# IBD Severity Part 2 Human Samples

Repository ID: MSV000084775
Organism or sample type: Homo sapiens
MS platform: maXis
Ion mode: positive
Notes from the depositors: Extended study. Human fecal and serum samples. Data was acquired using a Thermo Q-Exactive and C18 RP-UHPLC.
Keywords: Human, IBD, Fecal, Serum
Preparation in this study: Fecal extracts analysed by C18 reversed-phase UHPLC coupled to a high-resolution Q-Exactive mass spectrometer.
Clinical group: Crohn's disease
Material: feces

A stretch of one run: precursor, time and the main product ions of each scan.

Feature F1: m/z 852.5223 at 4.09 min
[425.077,106]|[426.084,22]|[502.172,16]|[550.161,133]|[551.161,32]|[552.179,59]|[553.180,19]|[602.841,16]|[656.010,16]|[852.515,999]

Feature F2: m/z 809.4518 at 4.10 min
[133.083,55]|[221.136,88]|[274.146,69]|[300.156,45]|[303.170,74]|[437.231,61]|[447.222,63]|[798.458,53]|[806.229,53]|[806.438,111]|[806.945,149]|[807.458,77]|[809.444,999]

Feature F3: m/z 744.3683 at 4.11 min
[180.102,756]|[181.105,110]|[301.154,74]|[303.171,999]|[304.173,223]|[317.113,143]|[318.114,34]|[442.197,118]|[443.203,43]

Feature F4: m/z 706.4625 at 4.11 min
[180.105,23]|[187.104,18]|[303.170,17]|[415.179,14]|[644.016,15]|[706.452,999]

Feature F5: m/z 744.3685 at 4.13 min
[180.102,768]|[181.104,51]|[301.156,45]|[303.170,999]|[304.172,264]|[317.113,144]|[442.198,128]|[443.201,47]

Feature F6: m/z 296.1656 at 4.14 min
[83.085,78]|[96.081,122]|[110.059,275]|[124.075,999]|[125.082,533]|[126.089,113]|[136.076,155]|[164.070,259]|[211.124,119]|[225.137,95]|[270.135,64]|[283.146,109]|[285.158,398]|[286.167,72]

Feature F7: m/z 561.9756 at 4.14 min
[133.084,198]|[177.112,179]|[263.139,295]|[401.968,157]|[437.230,208]|[454.664,155]|[471.265,177]|[477.060,181]|[481.264,174]|[559.119,150]|[559.258,302]|[559.964,999]|[560.287,530]|[560.390,215]

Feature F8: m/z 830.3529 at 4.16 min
[180.102,399]|[181.103,56]|[303.170,999]|[304.174,189]|[403.096,126]|[528.178,266]|[530.189,31]

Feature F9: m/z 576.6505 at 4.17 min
[133.085,102]|[208.141,62]|[225.067,68]|[303.162,76]|[343.160,67]|[373.180,56]|[394.163,55]|[430.816,104]|[437.237,63]|[525.289,67]|[569.306,66]|[574.636,387]|[574.974,189]|[576.643,999]

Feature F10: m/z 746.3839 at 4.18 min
[124.074,85]|[180.101,866]|[181.107,118]|[303.169,999]|[304.174,308]|[305.180,72]|[317.111,106]|[318.114,57]|[442.199,73]|[443.204,69]|[444.214,43]|[481.272,38]|[622.033,41]

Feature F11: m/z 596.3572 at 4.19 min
[113.059,31]|[325.154,30]|[343.164,435]|[344.172,999]|[345.173,516]|[346.173,148]|[467.238,58]|[468.240,156]|[469.253,165]|[470.262,135]|[471.276,33]|[593.329,236]|[594.328,85]|[596.351,54]

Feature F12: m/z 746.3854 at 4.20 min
[180.101,796]|[181.103,111]|[254.077,62]|[303.120,84]|[303.170,999]|[304.168,208]|[305.112,50]|[305.187,195]|[317.052,53]|[442.201,134]|[444.219,109]|[566.136,61]|[569.332,62]|[743.385,68]

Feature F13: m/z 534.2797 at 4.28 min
[393.206,112]|[411.218,369]|[412.225,101]|[429.231,999]|[430.235,399]|[447.241,942]|[448.244,436]|[463.232,113]|[465.253,942]|[466.258,214]|[481.250,217]|[483.262,763]|[484.269,306]|[511.255,311]

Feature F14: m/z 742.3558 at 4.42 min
[148.075,53]|[273.162,48]|[274.165,45]|[303.173,49]|[408.190,41]|[452.180,84]|[494.192,264]|[495.198,228]|[496.189,41]|[617.262,84]|[618.276,71]|[724.326,43]|[725.334,58]|[742.345,999]

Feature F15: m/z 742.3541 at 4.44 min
[148.076,58]|[275.172,67]|[301.156,139]|[327.093,59]|[452.188,147]|[494.199,184]|[495.202,202]|[502.825,60]|[545.239,152]|[617.265,94]|[618.267,68]|[619.273,97]|[724.343,89]|[742.344,999]

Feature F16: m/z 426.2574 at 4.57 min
[135.116,39]|[161.131,93]|[171.114,51]|[207.136,63]|[245.151,61]|[261.188,57]|[273.186,61]|[337.251,87]|[353.248,43]|[355.263,999]|[356.267,272]|[371.262,60]|[373.275,131]|[411.219,101]

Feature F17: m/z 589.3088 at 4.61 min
[299.140,86]|[343.163,84]|[348.206,197]|[392.197,121]|[406.210,134]|[407.216,70]|[421.236,150]|[422.237,115]|[447.217,75]|[464.218,999]|[465.223,872]|[466.230,582]|[467.239,122]|[589.303,296]

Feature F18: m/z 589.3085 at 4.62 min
[299.139,78]|[343.165,72]|[346.192,123]|[348.206,225]|[392.199,122]|[405.206,96]|[406.212,205]|[421.236,237]|[447.210,63]|[464.219,999]|[465.224,793]|[466.230,411]|[467.236,69]|[589.302,259]

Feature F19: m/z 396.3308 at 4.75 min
[167.070,767]|[171.116,694]|[178.084,999]|[180.104,707]|[202.953,743]|[353.833,731]

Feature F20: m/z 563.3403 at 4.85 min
[177.175,113]|[236.091,125]|[407.042,117]|[476.201,125]|[490.290,228]|[509.300,186]|[530.294,175]|[547.260,113]|[548.296,999]|[549.303,269]

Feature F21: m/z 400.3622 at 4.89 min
[233.011,51]|[251.023,29]|[269.035,55]|[287.043,30]|[299.041,22]|[315.092,41]|[333.102,35]|[341.070,21]|[351.108,40]|[359.081,46]|[369.124,33]|[377.088,49]|[398.337,170]|[400.357,999]

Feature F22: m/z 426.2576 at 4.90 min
[157.102,97]|[243.144,97]|[245.152,220]|[271.170,253]|[317.231,167]|[335.235,529]|[336.241,91]|[353.247,999]|[354.251,253]|[369.238,95]|[371.259,538]|[372.256,140]|[389.274,97]|[399.070,134]

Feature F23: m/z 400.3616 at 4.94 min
[171.033,30]|[207.053,34]|[233.016,28]|[251.022,65]|[263.023,27]|[287.043,49]|[300.050,28]|[301.056,30]|[351.112,39]|[359.081,42]|[369.126,35]|[377.088,78]|[398.341,137]|[400.358,999]

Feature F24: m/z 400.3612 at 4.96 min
[207.054,55]|[251.031,69]|[269.033,133]|[287.043,102]|[299.048,63]|[341.070,77]|[351.111,60]|[359.080,100]|[369.118,55]|[377.092,113]|[378.070,53]|[398.073,75]|[398.341,555]|[400.358,999]

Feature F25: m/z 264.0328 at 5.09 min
[72.983,288]|[101.931,258]|[116.004,215]|[118.934,503]|[168.006,240]|[190.065,291]|[195.021,473]|[204.023,233]|[215.060,215]|[224.122,301]|[229.031,288]|[244.014,974]|[253.022,999]|[262.077,316]

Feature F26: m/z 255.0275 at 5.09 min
[73.992,302]|[118.935,776]|[119.941,717]|[136.944,697]|[189.055,302]|[190.071,446]|[204.026,450]|[208.055,295]|[217.074,673]|[220.012,307]|[221.032,370]|[235.011,438]|[244.021,999]|[253.021,366]

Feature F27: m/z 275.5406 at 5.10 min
[84.959,999]|[118.940,935]|[134.999,741]|[195.023,859]|[201.043,795]|[235.014,945]|[259.061,644]

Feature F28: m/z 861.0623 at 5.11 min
[412.058,218]|[450.004,194]|[468.015,310]|[469.025,39]|[486.026,999]|[487.026,174]|[488.027,62]|[504.033,107]|[505.042,42]|[861.059,73]

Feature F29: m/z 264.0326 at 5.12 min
[101.931,370]|[134.928,443]|[177.009,340]|[179.020,337]|[190.070,322]|[195.021,329]|[197.031,450]|[202.025,487]|[204.028,465]|[216.072,333]|[226.006,326]|[235.015,454]|[244.019,999]|[253.025,717]

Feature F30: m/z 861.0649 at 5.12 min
[412.058,152]|[413.067,31]|[450.006,223]|[451.012,38]|[456.023,104]|[468.014,287]|[469.008,55]|[486.025,999]|[487.031,184]|[488.026,101]|[504.044,149]|[505.035,31]|[861.062,68]

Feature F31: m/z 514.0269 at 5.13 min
[95.087,67]|[142.938,999]|[195.140,66]|[395.225,189]|[412.049,75]|[413.235,231]|[414.225,60]|[424.023,75]|[425.030,77]|[431.245,122]|[456.031,59]|[486.031,99]|[493.192,117]|[511.229,68]

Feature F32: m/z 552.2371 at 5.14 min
[395.228,568]|[396.225,153]|[413.235,999]|[414.237,167]|[431.249,476]|[432.247,126]|[449.259,141]|[486.028,202]|[493.194,894]|[494.198,248]|[511.202,932]|[512.205,312]|[513.204,149]|[529.214,332]

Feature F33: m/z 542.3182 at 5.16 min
[199.149,149]|[209.132,122]|[227.142,192]|[236.093,190]|[317.225,221]|[335.238,999]|[336.241,185]|[353.246,482]|[354.251,123]|[371.255,198]|[488.278,469]|[506.288,234]|[507.289,116]|[524.295,128]

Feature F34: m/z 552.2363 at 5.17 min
[395.225,431]|[396.231,162]|[413.235,999]|[414.238,254]|[431.247,405]|[432.256,145]|[486.024,84]|[493.192,669]|[494.200,132]|[511.206,643]|[512.207,344]|[529.212,450]|[531.220,77]|[547.224,195]

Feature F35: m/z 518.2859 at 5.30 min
[395.227,470]|[396.228,157]|[413.239,875]|[414.243,272]|[431.247,988]|[432.248,300]|[433.248,104]|[449.254,999]|[450.259,221]|[467.265,181]|[477.249,55]|[498.335,43]

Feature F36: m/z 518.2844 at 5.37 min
[395.227,229]|[396.229,49]|[413.237,560]|[414.240,162]|[431.248,913]|[432.251,201]|[433.253,50]|[449.257,757]|[450.261,154]|[451.265,54]|[467.266,999]|[468.273,336]|[469.272,80]|[485.276,36]

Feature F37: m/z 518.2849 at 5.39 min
[395.224,367]|[396.229,89]|[413.238,695]|[414.234,148]|[415.240,60]|[431.247,999]|[432.252,249]|[433.253,91]|[449.256,965]|[450.263,224]|[451.260,75]|[467.268,861]|[468.273,218]|[469.269,55]

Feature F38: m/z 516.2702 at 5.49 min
[213.165,37]|[383.331,39]|[429.232,316]|[430.234,60]|[447.243,392]|[448.247,93]|[449.252,53]|[463.284,75]|[464.289,34]|[465.253,999]|[466.258,182]|[467.264,38]|[493.248,38]

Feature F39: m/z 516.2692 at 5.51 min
[429.230,373]|[430.231,119]|[431.234,39]|[447.242,511]|[448.245,130]|[449.247,35]|[463.288,33]|[465.253,999]|[466.257,326]|[467.268,55]

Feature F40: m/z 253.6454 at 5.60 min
[81.069,114]|[105.070,147]|[121.100,127]|[161.131,236]|[169.093,110]|[177.098,98]|[178.099,156]|[187.104,282]|[196.110,162]|[197.109,301]|[206.113,297]|[210.126,279]|[215.118,323]|[224.124,999]

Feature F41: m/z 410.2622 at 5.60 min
[107.086,71]|[161.133,71]|[191.142,71]|[207.140,81]|[247.167,69]|[319.245,93]|[337.254,475]|[338.256,84]|[355.262,999]|[356.266,384]|[373.275,390]|[374.275,137]|[392.250,137]|[401.250,68]

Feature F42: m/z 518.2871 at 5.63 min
[380.174,60]|[413.239,149]|[429.233,534]|[430.235,152]|[431.249,331]|[432.244,114]|[433.259,71]|[447.242,999]|[448.254,154]|[449.259,296]|[450.256,76]|[465.248,362]|[467.272,175]|[471.284,63]

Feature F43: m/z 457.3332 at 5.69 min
[133.101,46]|[413.267,999]|[414.269,267]|[415.275,73]|[457.327,333]

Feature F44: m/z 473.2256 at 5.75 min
[411.249,64]|[427.213,482]|[428.216,154]|[433.237,48]|[434.237,33]|[436.223,72]|[436.713,34]|[445.226,999]|[446.230,380]|[447.234,60]|[463.244,65]|[464.236,31]|[471.309,109]

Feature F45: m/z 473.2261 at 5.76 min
[82.943,41]|[411.251,48]|[427.216,526]|[428.223,90]|[433.235,32]|[445.226,999]|[446.232,387]|[447.226,39]|[448.244,41]|[449.217,39]|[463.235,107]|[464.250,41]|[465.243,34]|[471.306,120]

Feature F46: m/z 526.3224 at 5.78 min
[121.101,156]|[145.100,158]|[189.124,175]|[199.148,303]|[215.178,165]|[236.093,349]|[337.251,505]|[339.261,258]|[355.267,183]|[445.224,252]|[446.224,192]|[490.294,660]|[508.309,999]|[509.308,235]

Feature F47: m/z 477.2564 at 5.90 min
[199.100,43]|[275.116,46]|[306.962,53]|[395.224,130]|[413.239,318]|[414.252,45]|[431.247,998]|[432.251,293]|[433.257,62]|[449.258,999]|[450.264,324]|[451.252,89]|[467.263,193]

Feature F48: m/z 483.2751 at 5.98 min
[90.976,49]|[121.099,49]|[195.137,56]|[299.255,113]|[437.263,999]|[438.266,231]|[439.267,45]|[480.295,48]

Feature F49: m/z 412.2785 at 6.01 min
[81.071,156]|[121.101,129]|[203.177,130]|[229.155,194]|[247.168,221]|[273.186,172]|[337.255,631]|[338.257,281]|[355.260,999]|[356.271,313]|[357.277,465]|[358.280,298]|[373.275,378]|[410.254,159]

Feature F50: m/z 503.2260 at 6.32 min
[298.888,55]|[309.912,56]|[314.118,101]|[354.198,59]|[364.175,107]|[367.166,47]|[368.169,60]|[369.167,51]|[382.181,999]|[383.186,276]|[384.184,85]|[462.514,48]|[485.216,201]|[486.222,54]

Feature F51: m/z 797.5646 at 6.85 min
[319.246,46]|[337.251,53]|[353.260,58]|[355.263,999]|[356.265,223]|[371.252,78]|[373.274,56]|[374.278,66]|[613.351,53]|[725.516,53]|[761.532,108]

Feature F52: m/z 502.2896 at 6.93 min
[397.242,371]|[398.244,76]|[399.262,31]|[415.252,561]|[416.255,189]|[417.256,37]|[433.263,605]|[434.268,248]|[435.270,34]|[451.273,999]|[452.274,241]|[453.279,66]|[454.277,31]|[479.280,31]

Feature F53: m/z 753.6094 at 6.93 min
[135.117,90]|[149.131,57]|[209.153,67]|[249.187,68]|[263.199,100]|[277.220,57]|[301.143,48]|[323.276,130]|[341.284,148]|[342.283,62]|[359.294,999]|[360.297,350]|[619.225,59]

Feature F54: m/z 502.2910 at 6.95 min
[397.244,169]|[398.243,95]|[415.251,543]|[416.257,252]|[433.264,999]|[434.267,292]|[435.264,146]|[451.274,997]|[452.277,482]|[453.294,52]|[469.282,73]

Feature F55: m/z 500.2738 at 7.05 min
[395.221,95]|[396.226,52]|[411.228,89]|[412.226,49]|[413.236,554]|[414.238,213]|[429.228,50]|[430.222,52]|[431.248,619]|[432.252,214]|[447.246,216]|[448.253,48]|[449.255,999]|[450.260,280]

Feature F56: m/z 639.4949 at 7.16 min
[321.212,136]|[339.220,778]|[340.221,127]|[345.239,64]|[357.230,999]|[358.227,121]|[375.243,242]|[376.238,47]|[624.394,43]|[639.487,197]

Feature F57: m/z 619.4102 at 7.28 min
[274.936,51]|[289.946,64]|[331.955,58]|[393.972,72]|[413.976,62]|[415.970,123]|[455.984,101]|[475.995,187]|[477.989,292]|[540.006,897]|[541.010,44]|[558.017,255]|[561.396,74]|[619.405,999]

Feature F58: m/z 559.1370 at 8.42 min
[223.063,18]|[235.137,17]|[287.011,23]|[300.061,24]|[357.066,37]|[388.921,17]|[559.130,999]

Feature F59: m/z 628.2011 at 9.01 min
[73.047,202]|[223.062,539]|[225.045,122]|[267.002,253]|[281.050,224]|[285.011,247]|[299.061,426]|[300.060,137]|[355.070,999]|[356.068,392]|[359.027,204]|[371.098,250]|[429.098,203]|[430.092,151]

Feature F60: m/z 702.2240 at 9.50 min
[73.046,315]|[223.064,697]|[297.085,245]|[299.062,595]|[341.020,217]|[355.070,999]|[356.068,315]|[357.061,184]|[359.039,210]|[361.026,372]|[371.102,605]|[372.112,186]|[429.094,274]|[431.083,274]

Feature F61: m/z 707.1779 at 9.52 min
[73.047,13]|[184.889,12]|[223.063,12]|[226.039,12]|[285.007,12]|[343.015,17]|[355.073,25]|[356.068,25]|[357.067,19]|[360.027,18]|[372.104,20]|[373.100,11]|[431.084,13]|[707.169,999]

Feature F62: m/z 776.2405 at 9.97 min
[223.061,358]|[224.065,130]|[281.054,182]|[299.059,287]|[300.060,143]|[341.018,130]|[355.069,999]|[356.072,378]|[357.069,173]|[359.029,374]|[371.103,692]|[372.103,167]|[429.090,308]|[430.090,159]

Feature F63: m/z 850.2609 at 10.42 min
[223.064,231]|[281.053,118]|[297.084,105]|[299.063,265]|[355.071,999]|[356.071,343]|[357.068,226]|[359.028,262]|[360.026,93]|[371.100,623]|[372.101,277]|[429.086,352]|[445.122,287]|[446.123,141]

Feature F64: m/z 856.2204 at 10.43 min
[223.063,238]|[299.063,259]|[301.060,164]|[355.069,386]|[356.071,443]|[357.066,589]|[358.068,342]|[361.025,195]|[371.104,275]|[372.103,262]|[373.103,318]|[429.087,257]|[431.095,335]|[856.208,999]

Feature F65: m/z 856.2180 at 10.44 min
[301.060,262]|[355.069,999]|[356.075,593]|[357.072,805]|[358.069,390]|[359.029,175]|[361.033,312]|[371.098,358]|[372.100,288]|[373.102,325]|[374.100,178]|[431.087,649]|[447.114,366]|[448.121,159]

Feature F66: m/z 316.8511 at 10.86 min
[80.947,999]|[82.942,111]|[90.977,246]|[115.964,92]|[116.971,81]|[133.929,334]|[135.928,253]|[147.003,86]|[151.942,82]|[153.937,160]|[251.127,80]|[251.865,99]|[259.092,94]|[269.873,98]

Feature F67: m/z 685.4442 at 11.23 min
[685.296,5]|[685.436,999]

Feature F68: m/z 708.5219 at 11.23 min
[80.947,72]|[181.082,71]|[265.109,71]|[495.270,456]|[496.269,214]|[551.328,999]|[552.331,207]|[553.334,83]|[607.390,834]|[608.395,391]|[609.410,69]|[663.450,625]|[664.457,272]|[665.459,61]

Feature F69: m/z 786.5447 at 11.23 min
[80.949,71]|[122.096,305]|[124.086,999]|[125.090,67]|[158.968,62]|[216.919,70]|[226.951,99]|[267.120,64]|[284.910,67]|[551.336,259]|[552.334,71]|[607.386,180]|[663.447,116]|[664.460,136]

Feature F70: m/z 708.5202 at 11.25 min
[439.193,43]|[495.264,477]|[496.274,139]|[497.267,58]|[551.331,822]|[552.332,223]|[553.340,90]|[607.391,999]|[608.393,390]|[609.407,133]|[663.454,859]|[664.459,458]|[665.472,94]|[708.519,106]

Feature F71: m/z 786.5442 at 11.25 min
[122.096,284]|[123.093,39]|[124.086,999]|[125.090,58]|[267.177,38]|[495.266,149]|[496.274,42]|[551.331,162]|[552.334,38]|[607.394,248]|[608.400,113]|[663.453,320]|[664.460,68]|[665.445,70]

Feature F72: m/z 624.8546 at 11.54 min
[216.921,41]|[226.951,115]|[323.149,35]|[351.140,31]|[622.030,999]|[623.033,189]

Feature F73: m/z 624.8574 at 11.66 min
[158.963,73]|[216.924,55]|[226.951,123]|[227.955,43]|[621.962,32]|[622.029,999]|[623.034,171]|[623.340,38]

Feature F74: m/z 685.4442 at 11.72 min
[123.043,25]|[158.964,74]|[178.099,20]|[216.920,23]|[218.922,20]|[226.954,36]|[243.938,20]|[263.121,19]|[277.141,19]|[279.164,22]|[330.851,21]|[339.140,26]|[563.369,19]|[685.435,999]

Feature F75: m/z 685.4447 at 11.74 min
[90.976,21]|[137.056,18]|[158.960,20]|[177.087,19]|[181.082,21]|[202.007,23]|[216.919,31]|[226.951,55]|[235.126,23]|[277.146,23]|[343.220,20]|[447.268,17]|[683.637,17]|[685.435,999]

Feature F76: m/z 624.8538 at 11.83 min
[90.976,38]|[158.961,51]|[216.920,62]|[218.917,40]|[226.953,137]|[351.179,41]|[418.988,34]|[622.031,999]|[623.035,174]|[623.302,44]|[623.353,31]

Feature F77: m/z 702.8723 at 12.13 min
[90.976,47]|[158.963,109]|[226.951,999]|[227.954,49]|[294.938,53]|[362.927,151]|[430.915,77]

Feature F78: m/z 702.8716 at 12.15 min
[90.977,36]|[158.963,131]|[226.951,999]|[227.955,47]|[294.936,54]|[362.925,207]|[430.911,74]|[498.900,30]
